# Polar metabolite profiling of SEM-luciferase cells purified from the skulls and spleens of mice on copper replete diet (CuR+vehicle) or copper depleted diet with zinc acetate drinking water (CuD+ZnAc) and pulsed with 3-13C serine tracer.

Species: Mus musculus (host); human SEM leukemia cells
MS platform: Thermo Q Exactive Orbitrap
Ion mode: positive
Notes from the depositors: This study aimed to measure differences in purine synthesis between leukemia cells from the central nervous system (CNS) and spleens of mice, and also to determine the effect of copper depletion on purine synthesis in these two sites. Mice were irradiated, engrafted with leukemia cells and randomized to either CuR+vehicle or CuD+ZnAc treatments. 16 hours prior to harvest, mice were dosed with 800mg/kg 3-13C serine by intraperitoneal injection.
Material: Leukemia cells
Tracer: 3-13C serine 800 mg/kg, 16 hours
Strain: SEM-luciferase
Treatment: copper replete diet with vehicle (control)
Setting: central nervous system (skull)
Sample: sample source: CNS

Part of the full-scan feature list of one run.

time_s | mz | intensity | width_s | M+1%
375 | 261.137 | 4.1e5 | 22 | -
375 | 225.084 | 3.8e5 | 18 | -
375 | 359.237 | 3.8e5 | 17 | -
375 | 192.086 | 3.5e5 | 17 | -
375 | 485.041 | 2.7e5 | 17 | -
375 | 159.091 | 2.6e5 | 11 | -
375 | 260.069 | 2.6e5 | 24 | -
375 | 420.175 | 2.4e5 | 11 | -
375 | 186.112 | 2.4e5 | 14 | -
375 | 348.054 | 2.3e5 | 8 | -
375 | 230.109 | 2.3e5 | 10 | -
375 | 150.026 | 2.2e5 | 24 | -
375 | 140.010 | 2.1e5 | 14 | -
375 | 113.071 | 2.0e5 | 14 | -
375 | 200.091 | 1.8e5 | 7 | -
375 | 151.096 | 1.8e5 | 9 | -
375 | 129.102 | 1.7e5 | 11 | -
376 | 90.091 | 1.4e6 | 16 | -
376 | 322.063 | 1.0e6 | 16 | -
376 | 126.102 | 5.2e5 | 15 | -
376 | 125.070 | 5.1e5 | 54 | -
376 | 182.091 | 4.2e5 | 9 | -
376 | 247.064 | 3.8e5 | 13 | -
376 | 98.984 | 3.6e5 | 11 | -
376 | 219.131 | 3.5e5 | 15 | -
376 | 273.100 | 2.8e5 | 10 | -
376 | 542.926 | 2.5e5 | 14 | -
376 | 424.067 | 2.4e5 | 15 | -
376 | 533.354 | 2.3e5 | 23 | -
376 | 173.201 | 2.2e5 | 29 | -
376 | 276.135 | 2.1e5 | 9 | -
376 | 101.107 | 1.6e5 | 33 | -
377 | 203.065 | 4.2e5 | 18 | -
377 | 367.031 | 3.3e5 | 21 | -
377 | 268.077 | 3.1e5 | 13 | -
377 | 172.152 | 3.0e5 | 101 | -
377 | 290.150 | 2.1e5 | 14 | -
377 | 109.076 | 1.9e5 | 10 | -
377 | 120.092 | 1.8e5 | 7 | -
377 | 328.096 | 1.8e5 | 55 | -
378 | 121.064 | 1.2e6 | 14 | -
378 | 130.067 | 9.4e5 | 11 | -
378 | 173.055 | 5.1e5 | 30 | -
378 | 223.105 | 3.6e5 | 9 | -
378 | 142.095 | 3.5e5 | 13 | -
378 | 206.079 | 2.9e5 | 14 | -
378 | 144.096 | 2.6e5 | 14 | -
378 | 164.070 | 2.6e5 | 8 | -
378 | 185.043 | 2.5e5 | 6 | -
378 | 142.086 | 2.4e5 | 31 | -
378 | 96.068 | 2.3e5 | 8 | -
378 | 208.058 | 2.1e5 | 6 | -
378 | 103.058 | 1.7e5 | 7 | -
378 | 125.090 | 1.6e5 | 11 | -
378 | 347.081 | 1.5e5 | 16 | -
379 | 787.572 | 1.5e6 | 39 | -
379 | 188.100 | 1.5e6 | 13 | -
379 | 261.053 | 1.2e6 | 20 | -
379 | 308.122 | 9.7e5 | 18 | -
379 | 279.061 | 7.4e5 | 14 | -
379 | 226.042 | 6.8e5 | 11 | -
379 | 127.075 | 6.6e5 | 13 | -
379 | 171.089 | 6.4e5 | 15 | -
379 | 454.151 | 6.4e5 | 9 | -
379 | 183.077 | 6.2e5 | 13 | -
379 | 221.110 | 6.0e5 | 20 | -
379 | 137.059 | 5.9e5 | 14 | -
379 | 156.073 | 5.8e5 | 10 | -
379 | 289.046 | 5.8e5 | 36 | -
379 | 113.023 | 5.2e5 | 10 | -
379 | 183.028 | 5.1e5 | 15 | -
379 | 382.115 | 4.4e5 | 18 | -
379 | 107.049 | 4.3e5 | 8 | -
379 | 322.119 | 4.0e5 | 19 | -
379 | 170.099 | 3.5e5 | 10 | -
379 | 114.066 | 3.4e5 | 20 | -
379 | 213.096 | 3.1e5 | 21 | -
379 | 704.545 | 2.8e5 | 24 | -
379 | 428.106 | 2.7e5 | 11 | -
379 | 614.450 | 2.7e5 | 75 | -
379 | 417.186 | 2.6e5 | 13 | -
379 | 297.123 | 2.6e5 | 10 | -
379 | 189.073 | 2.4e5 | 7 | -
379 | 117.102 | 2.3e5 | 111 | -
379 | 155.033 | 2.3e5 | 16 | -
379 | 426.346 | 2.3e5 | 21 | -
379 | 71.938 | 1.6e5 | 6 | -
380 | 191.104 | 1.4e6 | 11 | -
380 | 227.052 | 1.3e6 | 18 | -
380 | 197.044 | 1.2e6 | 15 | -
380 | 811.572 | 6.6e5 | 52 | -
380 | 212.210 | 6.1e5 | 14 | -
380 | 301.041 | 5.0e5 | 14 | -
380 | 156.075 | 4.5e5 | 8 | -
380 | 141.018 | 3.4e5 | 18 | -
380 | 173.080 | 3.2e5 | 14 | -
380 | 785.556 | 3.2e5 | 52 | -
380 | 154.049 | 2.9e5 | 45 | -
380 | 219.016 | 2.4e5 | 38 | -
380 | 155.081 | 2.2e5 | 8 | -
380 | 91.713 | 2.1e5 | 28 | -
380 | 71.938 | 1.9e5 | 21 | -
380 | 836.586 | 1.9e5 | 8 | -
381 | 209.042 | 8.1e5 | 21 | -
381 | 307.028 | 7.2e5 | 18 | -
381 | 162.100 | 6.8e5 | 16 | -
381 | 224.056 | 6.7e5 | 16 | -
381 | 171.076 | 6.5e5 | 18 | -
381 | 319.050 | 5.4e5 | 18 | -
381 | 301.020 | 4.7e5 | 16 | -
381 | 702.979 | 4.5e5 | 13 | 47
381 | 91.054 | 3.0e5 | 13 | -
381 | 173.044 | 2.9e5 | 17 | -
381 | 103.039 | 2.7e5 | 26 | -
381 | 734.534 | 2.6e5 | 16 | -
381 | 402.108 | 2.4e5 | 15 | -
381 | 158.080 | 2.1e5 | 20 | -
381 | 191.163 | 1.9e5 | 9 | -
383 | 269.032 | 7.8e5 | 14 | -
383 | 146.110 | 4.6e5 | 10 | -
383 | 499.037 | 4.3e5 | 15 | -
383 | 489.332 | 3.4e5 | 21 | -
383 | 783.540 | 3.1e5 | 20 | -
383 | 282.110 | 2.9e5 | 29 | -
383 | 723.480 | 2.8e5 | 71 | -
383 | 174.075 | 1.9e5 | 30 | -
383 | 121.028 | 1.6e5 | 7 | -
384 | 809.557 | 2.6e5 | 19 | -
384 | 358.351 | 2.4e5 | 53 | -
384 | 214.226 | 1.4e5 | 8 | -
385 | 146.081 | 1.5e6 | 17 | -
385 | 380.129 | 1.3e6 | 16 | 21
385 | 461.332 | 4.2e5 | 47 | -
385 | 814.431 | 3.0e5 | 47 | -
385 | 244.074 | 2.4e5 | 23 | -
385 | 768.522 | 2.2e5 | 31 | -
385 | 134.059 | 2.0e5 | 11 | -
385 | 191.065 | 1.6e5 | 9 | -
386 | 150.058 | 9.4e5 | 38 | -
386 | 262.084 | 9.2e5 | 22 | -
386 | 162.123 | 8.6e5 | 15 | -
386 | 114.091 | 4.7e5 | 78 | -
386 | 278.077 | 3.5e5 | 24 | -
386 | 326.070 | 3.0e5 | 7 | -
386 | 210.195 | 2.7e5 | 55 | -
386 | 393.075 | 2.6e5 | 9 | -
386 | 178.158 | 1.8e5 | 11 | -
386 | 255.201 | 1.7e5 | 14 | -
386 | 230.023 | 1.7e5 | 20 | -
387 | 144.065 | 1.3e6 | 18 | -
387 | 198.075 | 9.7e5 | 18 | -
387 | 440.918 | 7.6e5 | 36 | -
387 | 703.541 | 4.6e5 | 75 | -
387 | 153.040 | 3.6e5 | 11 | -
387 | 343.218 | 3.0e5 | 8 | -
387 | 180.068 | 2.6e5 | 18 | -
387 | 142.049 | 2.3e5 | 31 | -
387 | 179.063 | 1.9e5 | 9 | -
387 | 329.034 | 1.6e5 | 17 | -
387 | 316.050 | 1.6e5 | 10 | -
388 | 457.278 | 1.4e6 | 85 | -
388 | 102.091 | 4.2e5 | 25 | -
388 | 518.223 | 3.7e5 | 80 | -
388 | 198.042 | 3.5e5 | 39 | -
388 | 156.149 | 3.3e5 | 72 | -
388 | 813.587 | 2.7e5 | 39 | -
388 | 243.044 | 2.7e5 | 14 | -
388 | 236.994 | 2.7e5 | 31 | -
388 | 796.510 | 2.0e5 | 15 | -
388 | 256.169 | 1.8e5 | 29 | -
390 | 229.195 | 5.6e5 | 83 | -
390 | 210.041 | 4.2e5 | 18 | -
390 | 815.434 | 1.7e5 | 8 | -
391 | 307.054 | 1.3e6 | 17 | 17
391 | 162.121 | 1.3e6 | 20 | -
391 | 162.058 | 9.1e5 | 14 | -
391 | 234.093 | 6.0e5 | 41 | -
391 | 147.114 | 5.2e5 | 16 | -
391 | 162.091 | 4.9e5 | 15 | -
391 | 782.537 | 4.7e5 | 41 | -
391 | 85.076 | 4.4e5 | 8 | -
391 | 345.065 | 3.2e5 | 26 | -
391 | 156.080 | 2.1e5 | 11 | -
391 | 193.001 | 2.0e5 | 18 | -
391 | 472.311 | 1.9e5 | 9 | -
391 | 294.106 | 1.9e5 | 42 | -
391 | 96.080 | 1.7e5 | 8 | -
392 | 162.168 | 7.8e5 | 6 | -
392 | 75.055 | 4.6e5 | 72 | -
392 | 275.066 | 4.1e5 | 23 | -
392 | 251.982 | 2.7e5 | 21 | -
392 | 432.255 | 1.7e5 | 10 | -
392 | 119.092 | 1.4e5 | 13 | -
393 | 112.086 | 8.7e5 | 8 | -
393 | 144.101 | 6.3e5 | 22 | -
393 | 122.071 | 3.5e5 | 6 | -
393 | 247.160 | 2.9e5 | 23 | -
393 | 342.087 | 2.8e5 | 23 | -
393 | 150.075 | 2.6e5 | 17 | -
393 | 283.165 | 2.5e5 | 67 | -
393 | 577.380 | 2.4e5 | 51 | -
393 | 166.097 | 2.3e5 | 21 | -
393 | 110.071 | 2.3e5 | 8 | -
393 | 91.713 | 2.0e5 | 15 | -
393 | 166.070 | 1.9e5 | 14 | -
393 | 157.133 | 1.9e5 | 18 | -
393 | 87.044 | 1.7e5 | 9 | -
393 | 123.080 | 1.5e5 | 14 | -
394 | 173.091 | 9.6e5 | 22 | -
394 | 407.088 | 6.6e5 | 17 | 36
394 | 435.194 | 2.8e5 | 56 | -
394 | 207.016 | 2.6e5 | 55 | -
394 | 309.029 | 2.4e5 | 54 | -
394 | 101.107 | 2.2e5 | 24 | -
394 | 150.127 | 1.6e5 | 14 | -
395 | 73.076 | 8.7e5 | 9 | -
395 | 134.081 | 6.4e5 | 31 | -
395 | 808.553 | 4.1e5 | 32 | -
395 | 363.075 | 2.2e5 | 26 | -
395 | 244.123 | 2.0e5 | 11 | -
395 | 203.061 | 1.9e5 | 15 | -
395 | 354.970 | 1.9e5 | 10 | -
395 | 144.157 | 1.7e5 | 16 | -
395 | 200.127 | 1.3e5 | 10 | -
396 | 722.476 | 1.0e6 | 92 | -
396 | 410.352 | 7.5e5 | 80 | -
396 | 274.180 | 5.5e5 | 17 | -
396 | 146.164 | 2.9e5 | 18 | -
396 | 704.545 | 2.3e5 | 29 | -
396 | 429.363 | 2.3e5 | 45 | -
396 | 247.082 | 2.2e5 | 39 | -
396 | 734.535 | 2.1e5 | 31 | -
396 | 783.540 | 2.0e5 | 15 | -
398 | 236.010 | 1.4e6 | 26 | -
398 | 286.239 | 6.5e5 | 68 | -
398 | 211.167 | 2.6e5 | 79 | -
398 | 142.122 | 2.1e5 | 16 | -
398 | 844.408 | 1.8e5 | 22 | -
398 | 836.586 | 1.7e5 | 10 | -
399 | 232.077 | 5.9e5 | 41 | -
399 | 176.110 | 3.7e5 | 20 | -
399 | 214.030 | 2.1e5 | 17 | -
399 | 375.073 | 2.0e5 | 16 | -
399 | 128.143 | 1.6e5 | 17 | -
400 | 213.121 | 9.8e5 | 25 | -
400 | 343.243 | 2.4e5 | 38 | -
401 | 277.080 | 8.6e5 | 18 | -
401 | 649.431 | 8.1e5 | 76 | -
401 | 412.367 | 7.7e5 | 71 | -
401 | 249.102 | 5.9e5 | 28 | -
401 | 387.105 | 4.9e5 | 14 | -
401 | 247.123 | 4.0e5 | 26 | -
401 | 458.281 | 3.5e5 | 74 | -
401 | 272.126 | 3.0e5 | 24 | -
401 | 158.096 | 2.7e5 | 74 | -
401 | 162.126 | 2.4e5 | 7 | -
401 | 385.055 | 2.3e5 | 34 | -
401 | 597.937 | 2.3e5 | 14 | -
401 | 443.279 | 2.3e5 | 14 | -
401 | 255.003 | 1.6e5 | 7 | -
401 | 109.101 | 1.6e5 | 15 | -
402 | 428.359 | 5.6e5 | 76 | -
402 | 116.066 | 5.3e5 | 36 | -
402 | 188.034 | 3.1e5 | 14 | -
402 | 193.158 | 2.5e5 | 76 | -
402 | 251.179 | 2.5e5 | 79 | -
402 | 197.089 | 2.4e5 | 11 | -
402 | 232.038 | 2.3e5 | 20 | -
402 | 215.136 | 1.9e5 | 15 | -
402 | 185.164 | 1.7e5 | 18 | -
402 | 178.158 | 1.6e5 | 7 | -
403 | 98.071 | 6.5e5 | 3 | -
403 | 214.069 | 4.3e5 | 26 | -
403 | 354.320 | 4.1e5 | 79 | -
403 | 281.130 | 3.5e5 | 79 | -
403 | 205.084 | 2.8e5 | 77 | -
403 | 350.310 | 2.4e5 | 69 | -
403 | 461.181 | 1.6e5 | 17 | -
403 | 142.049 | 1.5e5 | 11 | -
403 | 746.534 | 1.4e5 | 7 | -
403 | 84.080 | 1.2e5 | 9 | -
404 | 445.357 | 7.9e5 | 72 | -
404 | 116.074 | 5.8e5 | 30 | -
404 | 147.022 | 5.4e5 | 32 | -
404 | 119.083 | 2.9e5 | 37 | -
404 | 413.371 | 2.5e5 | 56 | -
404 | 396.177 | 2.4e5 | 48 | -
404 | 447.038 | 2.2e5 | 6 | -
404 | 297.123 | 2.1e5 | 15 | -
406 | 252.102 | 7.5e5 | 53 | -
406 | 149.026 | 5.6e5 | 16 | -
406 | 118.090 | 4.4e5 | 24 | -
406 | 832.084 | 3.1e5 | 17 | -
406 | 411.355 | 2.5e5 | 52 | -
406 | 207.096 | 2.4e5 | 43 | -
406 | 172.066 | 2.3e5 | 23 | -
406 | 136.039 | 2.2e5 | 26 | -
406 | 149.100 | 1.9e5 | 11 | -
407 | 73.076 | 1.1e6 | 7 | -
407 | 118.081 | 3.3e5 | 14 | -
407 | 138.091 | 2.7e5 | 57 | -
407 | 365.089 | 2.3e5 | 36 | -
407 | 156.101 | 1.8e5 | 11 | -
407 | 176.091 | 1.4e5 | 13 | -
408 | 112.086 | 9.3e5 | 10 | -
408 | 203.065 | 9.1e5 | 26 | -
408 | 101.071 | 5.9e5 | 15 | -
408 | 140.081 | 4.4e5 | 7 | -
408 | 294.072 | 4.3e5 | 63 | -
408 | 97.076 | 4.0e5 | 17 | -
408 | 117.067 | 3.5e5 | 8 | -
408 | 137.082 | 3.3e5 | 8 | -
408 | 246.175 | 3.1e5 | 18 | -
408 | 151.096 | 2.8e5 | 22 | -
408 | 167.044 | 2.3e5 | 7 | -
408 | 206.100 | 2.2e5 | 34 | -
408 | 368.297 | 2.1e5 | 40 | -
408 | 163.132 | 1.6e5 | 14 | -
409 | 296.120 | 1.2e6 | 95 | -
409 | 162.076 | 1.0e6 | 23 | -
409 | 204.085 | 1.0e6 | 33 | -
409 | 185.055 | 3.6e5 | 20 | -
409 | 344.074 | 3.3e5 | 17 | -
409 | 687.949 | 2.8e5 | 15 | -
409 | 533.354 | 2.2e5 | 33 | -
409 | 708.480 | 2.2e5 | 39 | -
409 | 280.153 | 2.0e5 | 23 | -
409 | 187.071 | 1.8e5 | 14 | -
409 | 150.112 | 1.6e5 | 15 | -
410 | 118.090 | 4.6e5 | 14 | -
410 | 203.102 | 2.2e5 | 51 | -
410 | 216.193 | 1.5e5 | 13 | -
411 | 155.044 | 1.7e5 | 15 | -
412 | 277.138 | 7.5e5 | 15 | -
412 | 224.110 | 6.6e5 | 36 | -
412 | 164.994 | 4.7e5 | 26 | -
412 | 609.974 | 4.0e5 | 16 | -
412 | 472.211 | 3.5e5 | 36 | -
412 | 746.572 | 2.9e5 | 75 | -
412 | 290.259 | 2.7e5 | 63 | -
412 | 172.060 | 2.4e5 | 18 | -
412 | 145.099 | 2.2e5 | 24 | -
412 | 103.058 | 2.0e5 | 23 | -
412 | 175.147 | 2.0e5 | 21 | -
412 | 192.058 | 1.9e5 | 15 | -
412 | 208.168 | 1.9e5 | 21 | -
412 | 279.109 | 1.6e5 | 9 | -
414 | 538.026 | 7.2e5 | 28 | -
414 | 350.105 | 6.9e5 | 13 | -
414 | 209.001 | 6.4e5 | 25 | -
414 | 116.067 | 5.3e5 | 18 | -
414 | 324.002 | 4.2e5 | 17 | -
414 | 560.009 | 2.6e5 | 26 | -
414 | 334.020 | 2.3e5 | 18 | -
414 | 256.974 | 2.0e5 | 18 | -
414 | 359.237 | 1.9e5 | 22 | -
415 | 155.106 | 1.7e5 | 26 | -
415 | 844.407 | 1.7e5 | 23 | -
415 | 499.183 | 1.6e5 | 9 | -
416 | 515.057 | 8.3e5 | 15 | 17
416 | 428.106 | 4.5e5 | 18 | -
416 | 200.164 | 4.2e5 | 62 | -
416 | 569.029 | 2.9e5 | 9 | -
416 | 306.984 | 2.4e5 | 29 | -
416 | 306.118 | 2.4e5 | 17 | -
416 | 180.101 | 2.0e5 | 43 | -
416 | 255.201 | 1.8e5 | 31 | -
416 | 493.078 | 1.6e5 | 8 | -
416 | 224.125 | 1.2e5 | 10 | -
417 | 291.012 | 1.2e6 | 33 | -
417 | 636.969 | 4.9e5 | 17 | -
417 | 155.010 | 3.7e5 | 40 | -
417 | 234.993 | 3.4e5 | 20 | -
417 | 537.039 | 3.4e5 | 16 | -
417 | 714.944 | 2.5e5 | 18 | -
417 | 686.960 | 2.0e5 | 16 | -
417 | 254.102 | 1.9e5 | 25 | -
417 | 640.976 | 1.9e5 | 9 | -
417 | 230.038 | 1.8e5 | 11 | -
417 | 621.406 | 1.7e5 | 37 | -
417 | 375.180 | 1.5e5 | 6 | -
417 | 211.017 | 1.4e5 | 13 | -
417 | 608.984 | 1.4e5 | 6 | -
418 | 285.004 | 1.5e6 | 33 | -
418 | 140.010 | 1.3e6 | 33 | -
418 | 384.130 | 1.2e6 | 21 | 16
418 | 213.014 | 8.3e5 | 21 | -
418 | 362.952 | 5.7e5 | 23 | -
418 | 181.008 | 5.4e5 | 22 | -
418 | 229.953 | 4.9e5 | 23 | -
418 | 272.992 | 4.5e5 | 21 | -
418 | 366.121 | 4.3e5 | 24 | -
418 | 530.981 | 4.1e5 | 11 | -
418 | 198.148 | 3.2e5 | 62 | -
418 | 298.991 | 3.1e5 | 31 | -
418 | 211.945 | 2.9e5 | 23 | -
418 | 325.021 | 1.9e5 | 20 | -
418 | 160.180 | 1.8e5 | 15 | -
418 | 259.085 | 1.8e5 | 11 | -
418 | 71.939 | 1.8e5 | 16 | -
